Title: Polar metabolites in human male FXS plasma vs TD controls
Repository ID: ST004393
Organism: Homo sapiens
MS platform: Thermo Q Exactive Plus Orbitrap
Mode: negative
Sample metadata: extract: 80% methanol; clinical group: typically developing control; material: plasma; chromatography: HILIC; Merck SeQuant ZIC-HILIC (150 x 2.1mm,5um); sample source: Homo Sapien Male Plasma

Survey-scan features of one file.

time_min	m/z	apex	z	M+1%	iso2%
3.46	190.062	1.0e5	-	-	-
3.46	197.082	1.0e5	-	-	-
3.46	172.051	9.9e4	-	-	-
3.46	220.084	9.7e4	-	-	-
3.46	144.019	9.4e4	-	-	-
3.46	146.046	9.2e4	-	-	-
3.46	219.088	9.0e4	-	-	-
3.46	153.066	8.7e4	-	-	-
3.46	124.014	8.7e4	-	-	-
3.46	195.067	6.9e4	-	-	-
3.48	99.019	7.7e5	-	-	-
3.48	81.044	7.7e5	-	-	-
3.48	110.035	7.1e5	-	-	-
3.48	108.019	6.9e5	-	-	-
3.48	86.023	5.7e5	-	-	-
3.48	95.024	5.3e5	-	-	-
3.48	114.018	4.7e5	-	-	-
3.48	138.066	4.4e5	-	-	-
3.48	76.003	4.3e5	-	-	-
3.48	195.102	4.2e5	-	-	-
3.48	108.055	3.4e5	-	-	-
3.48	94.003	3.3e5	-	-	-
3.48	134.071	3.3e5	-	-	-
3.48	139.050	2.6e5	-	-	-
3.48	96.008	2.6e5	-	-	-
3.48	84.008	2.4e5	-	-	-
3.48	113.034	2.4e5	-	-	-
3.48	115.014	2.2e5	-	-	-
3.48	97.003	2.0e5	-	-	-
3.48	98.035	1.8e5	-	-	-
3.48	148.062	1.8e5	-	-	-
3.48	177.041	1.8e5	-	-	-
3.48	100.998	1.8e5	-	-	-
3.48	115.050	1.8e5	-	-	-
3.48	104.024	1.7e5	-	-	-
3.48	137.046	1.5e5	-	-	-
3.48	79.029	1.5e5	-	-	-
3.48	76.987	1.5e5	-	-	-
3.48	140.045	1.4e5	-	-	-
3.48	253.084	1.4e5	1	9	-
3.48	94.040	1.4e5	-	-	-
3.48	84.019	1.3e5	-	-	-
3.48	218.068	1.2e5	-	-	-
3.48	141.066	1.1e5	-	-	-
3.48	100.003	1.1e5	-	-	-
3.48	180.077	1.1e5	-	-	-
3.48	178.073	1.0e5	-	-	-
3.48	96.044	1.0e5	-	-	-
3.48	141.029	9.5e4	-	-	-
3.48	227.068	8.8e4	-	-	-
3.48	174.041	8.6e4	-	-	-
3.48	94.976	8.1e4	-	-	-
3.48	237.033	7.9e4	-	-	-
3.48	180.041	7.1e4	-	-	-
3.51	117.927	1.1e5	-	-	-
3.51	73.016	8.1e4	-	-	-
3.53	111.044	7.2e4	-	-	-
3.55	79.956	1.4e5	-	-	-
3.58	241.144	2.3e5	1	16	-
3.60	80.964	8.1e5	-	-	-
3.60	197.092	8.0e4	-	-	-
3.63	93.045	8.8e5	-	-	-
3.63	168.029	1.0e5	-	-	-
3.65	133.991	7.6e5	-	-	-
3.65	207.012	7.6e4	-	-	-
3.67	80.964	8.4e5	-	-	-
3.67	312.172	2.0e5	-	-	-
3.70	107.037	1.4e5	-	-	-
3.70	105.018	9.0e4	-	-	-
3.70	137.023	8.4e4	-	-	-
3.70	294.112	8.3e4	-	-	-
3.70	238.085	7.0e4	-	-	-
3.72	177.022	6.3e5	1	13	-
3.75	152.001	6.7e5	-	-	-
3.77	197.067	3.6e5	-	-	-
3.77	79.956	1.7e5	-	-	-
3.77	154.983	8.3e4	-	-	-
3.79	104.024	1.5e5	-	-	-
3.79	137.046	1.4e5	-	-	-
3.79	149.054	1.4e5	-	-	-
3.79	172.070	1.2e5	-	-	-
3.79	137.071	1.1e5	-	-	-
3.79	95.060	1.0e5	-	-	-
3.79	122.054	8.8e4	-	-	-
3.79	215.068	8.8e4	-	-	-
3.79	96.044	8.4e4	-	-	-
3.79	123.066	8.3e4	-	-	-
3.79	117.045	8.0e4	-	-	-
3.79	197.057	7.4e4	-	-	-
3.79	174.041	7.4e4	-	-	-
3.79	144.019	6.9e4	-	-	-
3.82	120.065	4.2e5	-	-	-
3.82	190.073	3.2e5	-	-	-
3.82	144.029	2.1e5	-	-	-
3.82	201.089	1.1e5	-	-	-
3.82	187.073	1.1e5	-	-	-
3.82	119.043	8.8e4	-	-	-
3.82	149.082	7.8e4	-	-	-
3.82	207.088	7.4e4	-	-	-
3.82	214.109	7.4e4	-	-	-
3.84	190.062	1.0e5	-	-	-
3.87	378.032	1.4e5	-	-	-
3.87	166.050	1.0e5	-	-	-
3.87	155.070	9.2e4	-	-	-
3.87	138.055	8.2e4	-	-	-
3.89	195.052	1.9e5	-	-	-
3.89	257.078	8.8e4	-	-	-
3.91	167.045	5.4e5	1	20	-
3.91	291.066	7.4e4	1	18	-
3.94	165.041	4.9e5	-	-	-
3.94	142.065	4.3e5	-	-	-
3.94	136.990	3.8e5	-	-	-
3.94	123.030	8.5e4	-	-	-
3.96	186.055	3.9e5	-	-	-
3.96	107.049	1.4e5	-	-	-
3.99	179.034	3.8e5	-	-	-
3.99	130.050	1.1e5	-	-	-
3.99	100.998	1.0e5	-	-	-
3.99	154.086	7.8e4	-	-	-
3.99	103.002	7.5e4	-	-	-
4.01	131.035	7.2e5	-	-	-
4.01	76.003	2.1e5	-	-	-
4.01	136.998	1.1e5	-	-	-
4.01	99.044	9.9e4	-	-	-
4.01	94.040	9.1e4	-	-	-
4.01	121.003	8.4e4	-	-	-
4.01	170.081	6.9e4	-	-	-
4.03	277.074	1.3e5	-	-	-
4.03	157.086	9.7e4	-	-	-
4.03	94.976	7.1e4	-	-	-
4.06	165.066	8.4e4	-	-	-
4.06	149.071	7.3e4	-	-	-
4.08	156.056	2.7e5	-	-	-
4.08	155.035	2.2e5	-	-	-
4.08	182.046	1.4e5	-	-	-
4.08	217.073	1.2e5	-	-	-
4.08	117.045	1.2e5	-	-	-
4.08	115.029	9.2e4	-	-	-
4.08	146.046	9.2e4	-	-	-
4.08	186.041	8.3e4	-	-	-
4.08	188.082	7.9e4	-	-	-
4.08	294.179	7.8e4	-	-	-
4.08	220.084	7.6e4	-	-	-
4.08	187.081	7.5e4	-	-	-
4.08	215.056	7.2e4	-	-	-
4.08	189.089	6.9e4	-	-	-
4.09	555.155	7.3e4	-	-	-
4.11	104.042	1.8e5	-	-	-
4.11	201.089	1.1e5	-	-	-
4.11	134.972	7.4e4	-	-	-
4.11	227.997	4.1e5	1	8	3
4.11	294.889	7.5e4	-	-	-
4.13	174.961	8.4e4	-	-	-
4.15	127.039	1.2e5	-	-	-
4.15	126.027	1.1e5	-	-	-
4.18	115.014	1.5e5	-	-	-
4.20	100.984	1.1e5	-	-	-
4.20	79.029	9.4e4	-	-	-
4.20	154.061	8.1e4	-	-	-
4.23	155.045	1.3e5	-	-	-
4.23	115.050	1.2e5	-	-	-
4.23	288.909	9.8e4	-	-	-
4.23	123.030	8.4e4	-	-	-
4.23	175.025	8.1e4	-	-	-
4.23	123.066	7.9e4	-	-	-
4.23	255.088	7.0e4	-	-	-
4.25	310.902	3.2e5	-	-	-
4.25	207.087	1.5e5	-	-	-
4.25	185.111	1.1e5	-	-	-
4.27	94.971	4.8e5	-	-	-
4.27	189.033	1.7e5	-	-	-
4.27	88.011	1.4e5	-	-	-
4.27	115.029	1.2e5	-	-	-
4.27	272.884	1.1e5	-	-	-
4.27	197.083	9.2e4	-	-	-
4.27	187.098	8.9e4	-	-	-
4.30	220.101	5.8e5	1	14	4
4.30	132.011	5.0e5	-	-	-
4.30	139.003	1.0e5	-	-	-
4.30	136.014	9.5e4	-	-	-
4.30	187.073	8.8e4	-	-	-
4.30	305.978	2.0e5	-	-	-
4.30	286.912	1.7e5	-	-	-
4.30	319.067	8.0e4	1	12	-
4.32	303.072	1.4e5	-	-	-
4.32	170.046	1.0e5	-	-	-
4.32	123.901	9.6e4	-	-	-
4.32	212.067	8.0e4	-	-	-
4.32	197.057	7.6e4	-	-	-
4.32	112.970	7.4e4	-	-	-
4.32	134.972	7.2e4	-	-	-
4.35	195.033	1.6e5	-	-	-
4.35	132.039	1.1e5	-	-	-
4.35	122.054	9.2e4	-	-	-
4.37	292.892	4.2e5	-	-	-
4.37	154.983	7.7e4	-	-	-
4.37	187.108	7.1e4	-	-	-
4.37	472.973	7.0e4	1	19	-
4.39	180.041	3.3e5	-	-	-
4.39	174.041	8.5e4	-	-	-
4.39	155.001	7.1e4	-	-	-
4.42	218.103	4.2e5	-	-	-
4.42	124.006	1.2e5	-	-	-
4.42	293.891	9.4e4	-	-	-
4.42	94.040	9.3e4	-	-	-
4.42	221.030	2.1e5	-	-	-
4.44	215.104	1.2e5	-	-	-
4.44	225.077	9.8e4	-	-	-
4.44	206.068	6.9e4	-	-	-
4.45	370.869	8.3e4	-	-	-
4.47	174.055	1.2e5	-	-	-
4.47	96.044	9.8e4	-	-	-
4.47	137.046	8.4e4	-	-	-
4.47	134.972	7.4e4	-	-	-
4.49	144.029	8.5e4	-	-	-
4.51	194.045	7.4e4	-	-	-
4.54	208.976	1.1e5	-	-	-
4.58	100.003	1.2e5	-	-	-
4.58	94.976	9.8e4	-	-	-
4.58	137.986	7.3e4	-	-	-
4.61	171.040	4.5e5	-	-	-
4.61	121.028	2.1e5	-	-	-
4.63	96.976	4.7e5	-	-	-
4.63	171.077	4.4e5	-	-	-
4.63	127.050	4.1e5	-	-	-
4.63	139.003	7.3e4	-	-	-
4.63	170.081	7.2e4	-	-	-
4.63	206.046	7.0e4	-	-	-
4.66	130.050	4.2e5	-	-	-
4.66	113.047	1.4e5	-	-	-
4.66	94.040	1.1e5	-	-	-
4.66	126.055	1.0e5	-	-	-
4.66	84.027	1.0e5	-	-	-
4.66	164.057	9.9e4	-	-	-
4.66	79.029	9.1e4	-	-	-
4.66	175.024	9.0e4	-	-	-
4.66	207.088	8.0e4	-	-	-
4.68	158.071	2.0e5	-	-	-
4.68	155.035	1.8e5	-	-	-
4.68	115.029	1.1e5	-	-	-
4.68	201.089	1.0e5	-	-	-
4.68	130.013	1.0e5	-	-	-
4.68	117.045	9.3e4	-	-	-
4.68	219.088	9.2e4	-	-	-
4.68	187.073	8.6e4	-	-	-
4.68	170.046	8.3e4	-	-	-
4.68	190.061	7.9e4	-	-	-
4.68	103.002	7.7e4	-	-	-
4.70	166.017	6.9e5	-	-	-
4.70	169.061	5.2e5	-	-	-
4.70	203.067	2.2e5	-	-	-
4.70	142.040	1.8e5	-	-	-
4.70	180.077	1.3e5	-	-	-
4.70	144.019	1.2e5	-	-	-
4.70	163.039	1.2e5	-	-	-
4.70	158.054	1.2e5	-	-	-
4.70	94.992	1.1e5	-	-	-
4.70	197.082	1.1e5	-	-	-
4.70	115.050	1.1e5	-	-	-
4.70	257.116	1.0e5	-	-	-
4.70	172.051	9.8e4	-	-	-
4.70	355.016	9.7e4	1	14	-
4.70	269.116	9.7e4	-	-	-
4.70	123.030	9.6e4	-	-	-
4.70	187.081	7.7e4	-	-	-
4.70	160.070	7.6e4	-	-	-
4.70	126.030	7.5e4	-	-	-
4.70	153.066	7.4e4	-	-	-
4.70	192.077	7.4e4	-	-	-
4.70	168.077	7.3e4	-	-	-
4.73	120.011	7.0e4	-	-	-
4.75	144.066	1.9e5	-	-	-
4.76	425.121	1.3e5	1	31	-
4.77	123.044	3.6e5	-	-	-
4.77	196.028	3.4e5	-	-	-
4.77	180.066	1.1e5	-	-	-
4.77	150.041	9.4e4	-	-	-
4.80	279.039	6.5e5	1	11	36
4.80	141.018	5.0e5	-	-	-
4.80	343.073	4.9e5	1	22	3
4.80	142.050	2.8e5	-	-	-
4.80	167.034	1.8e5	-	-	-
4.80	143.070	8.5e4	-	-	-
4.80	306.058	1.9e5	1	8	-
4.82	408.142	6.8e5	1	21	-
4.82	170.091	6.7e5	-	-	-
4.82	147.044	6.4e5	-	-	-
4.82	569.255	8.7e4	1	31	-
4.82	381.007	8.6e4	-	-	-
4.82	204.063	8.2e4	-	-	-
4.82	197.093	8.0e4	-	-	-
4.85	148.051	8.5e5	-	-	-
4.85	133.013	7.6e5	-	-	-
4.85	109.028	1.0e5	-	-	-
4.85	555.239	8.4e4	1	35	-
4.85	126.027	8.1e4	-	-	-
4.85	103.002	7.5e4	-	-	-
4.85	72.008	7.3e4	-	-	-
4.87	351.133	2.5e5	-	-	-
4.87	326.125	1.3e5	1	13	-
4.87	158.054	1.0e5	-	-	-
4.87	192.066	8.8e4	-	-	-
4.87	416.015	1.1e5	1	21	-
4.89	245.078	3.3e5	1	12	-
4.89	135.970	3.3e5	-	-	-
4.89	173.092	9.9e4	-	-	-
4.89	410.158	9.7e4	1	20	-
4.89	139.003	7.3e4	-	-	-
4.92	162.041	8.5e4	-	-	-
4.92	281.055	7.5e4	-	-	-
4.92	170.081	7.4e4	-	-	-
4.92	263.023	2.4e5	1	10	-
4.94	122.975	4.0e5	-	-	-
4.94	108.032	1.2e5	-	-	-
4.94	157.086	1.1e5	-	-	-
4.94	129.038	1.0e5	-	-	-
4.94	127.039	7.8e4	-	-	-
4.96	192.087	8.2e5	-	-	-
4.96	116.927	5.7e5	-	-	-
4.96	210.931	1.6e5	-	-	-
4.96	94.982	1.1e5	-	-	-
4.96	100.984	9.6e4	-	-	-
4.96	137.986	7.7e4	-	-	-
4.99	170.996	5.7e5	-	-	-
4.99	197.045	1.6e5	-	-	-
4.99	220.101	8.8e4	-	-	-
5.04	172.097	1.1e5	-	-	-
5.04	93.045	9.7e4	-	-	-
5.04	137.071	9.7e4	-	-	-
5.04	189.089	8.9e4	-	-	-
5.04	192.077	8.4e4	-	-	-
5.04	197.083	7.8e4	-	-	-
5.04	149.054	7.7e4	-	-	-
5.06	233.924	3.0e5	-	-	-
5.06	234.921	1.9e5	-	-	-
5.06	205.072	1.6e5	-	-	-
5.06	212.057	1.5e5	-	-	-
5.06	146.024	1.3e5	-	-	-
5.06	140.071	1.2e5	-	-	-
5.06	94.976	1.2e5	-	-	-
5.06	215.093	1.2e5	-	-	-
5.06	154.061	1.0e5	-	-	-
5.06	213.113	8.5e4	-	-	-
5.06	312.899	7.9e4	-	-	-
5.06	175.025	7.3e4	-	-	-
5.08	210.078	4.6e5	-	-	-
5.08	225.089	4.0e5	-	-	-
5.08	228.089	3.1e5	-	-	-
5.08	162.078	3.0e5	-	-	-
5.08	174.066	2.6e5	-	-	-
5.08	147.030	2.5e5	-	-	-
5.08	191.093	2.4e5	-	-	-
5.08	139.006	2.4e5	-	-	-
5.08	169.051	2.4e5	-	-	-
5.08	243.100	2.2e5	-	-	-
5.08	239.105	2.1e5	-	-	-
5.08	199.073	2.0e5	-	-	-
5.08	176.082	2.0e5	-	-	-
5.08	226.073	2.0e5	-	-	-
5.08	178.061	1.9e5	-	-	-
5.08	137.046	1.8e5	-	-	-
5.08	151.061	1.8e5	-	-	-
5.08	217.072	1.6e5	-	-	-
5.08	242.104	1.5e5	-	-	-
5.08	223.073	1.4e5	-	-	-
5.08	97.003	1.4e5	-	-	-
5.08	227.105	1.3e5	-	-	-
5.08	170.046	1.3e5	-	-	-
5.08	201.089	1.3e5	-	-	-
5.08	253.120	1.3e5	-	-	-
5.08	218.068	1.2e5	-	-	-
5.08	264.100	1.2e5	-	-	-
5.08	172.051	1.2e5	-	-	-
5.08	117.045	1.2e5	-	-	-
5.08	258.044	1.2e5	1	9	-
5.08	122.054	1.2e5	-	-	-
5.08	252.100	1.1e5	-	-	-
5.08	121.003	1.1e5	-	-	-
5.08	94.040	1.1e5	-	-	-
5.08	251.105	1.1e5	-	-	-
5.08	195.067	1.1e5	-	-	-
5.08	115.029	9.8e4	-	-	-
5.08	222.078	9.7e4	-	-	-
5.08	123.066	9.4e4	-	-	-
5.08	231.088	9.4e4	-	-	-
5.08	238.085	9.2e4	-	-	-
5.08	226.109	8.7e4	-	-	-
5.08	220.083	8.7e4	-	-	-
5.08	126.030	8.4e4	-	-	-
5.08	144.019	8.3e4	-	-	-
5.08	152.034	8.2e4	-	-	-
5.08	92.032	7.9e4	-	-	-
5.08	190.062	7.8e4	-	-	-
5.08	139.014	6.9e4	-	-	-
5.09	292.140	2.3e5	-	-	-
5.09	293.891	1.9e5	1	7	9
5.11	292.892	7.7e5	-	-	-
5.11	174.954	5.6e5	-	-	-
5.11	89.027	4.7e5	-	-	-
5.11	208.934	3.7e5	-	-	-
